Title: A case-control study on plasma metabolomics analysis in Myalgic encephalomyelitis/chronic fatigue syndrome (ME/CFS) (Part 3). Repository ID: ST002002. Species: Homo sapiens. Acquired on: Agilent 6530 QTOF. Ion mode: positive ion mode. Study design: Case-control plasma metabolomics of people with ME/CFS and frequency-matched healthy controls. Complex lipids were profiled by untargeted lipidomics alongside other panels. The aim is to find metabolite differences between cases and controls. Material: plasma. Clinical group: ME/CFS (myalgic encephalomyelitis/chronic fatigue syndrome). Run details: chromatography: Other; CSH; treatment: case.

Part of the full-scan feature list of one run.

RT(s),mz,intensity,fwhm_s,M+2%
585,808.749,2.7e3,5,-
586,715.613,8.1e3,6,22
586,745.664,4.4e3,7,-
586,780.702,3.4e3,6,-
586,254.823,3.0e3,42,-
586,927.806,2.5e3,10,-
586,393.285,2.3e3,4,-
586,862.754,2.2e3,6,-
586,125.986,2.1e3,28,-
586,275.277,4.0e3,9,-
586,958.841,2.5e3,7,-
587,914.794,8.7e3,6,-
587,901.732,5.7e3,9,-
587,876.727,3.9e3,8,-
587,902.752,3.5e3,8,-
587,523.878,3.3e3,4,-
587,953.831,3.0e3,9,-
587,908.778,2.4e3,2,-
587,888.776,7.5e3,7,-
587,551.928,4.6e3,80,-
587,912.798,4.5e3,10,-
587,252.228,3.5e3,3,-
587,592.953,3.5e3,27,-
587,938.809,3.5e3,9,-
587,196.864,2.8e3,20,-
587,984.860,2.4e3,6,-
587,976.822,2.3e3,9,-
587,890.797,2.2e3,10,-
588,875.713,6.8e3,9,-
588,925.743,5.8e3,4,-
588,901.725,4.7e3,5,-
588,752.562,2.9e3,13,-
588,535.911,4.5e3,66,-
588,256.819,3.3e3,20,-
588,242.119,2.8e3,7,-
588,953.817,2.7e3,5,-
589,300.288,6.0e3,35,-
589,899.776,4.3e3,10,-
589,269.252,3.3e3,5,-
589,388.260,2.3e3,9,-
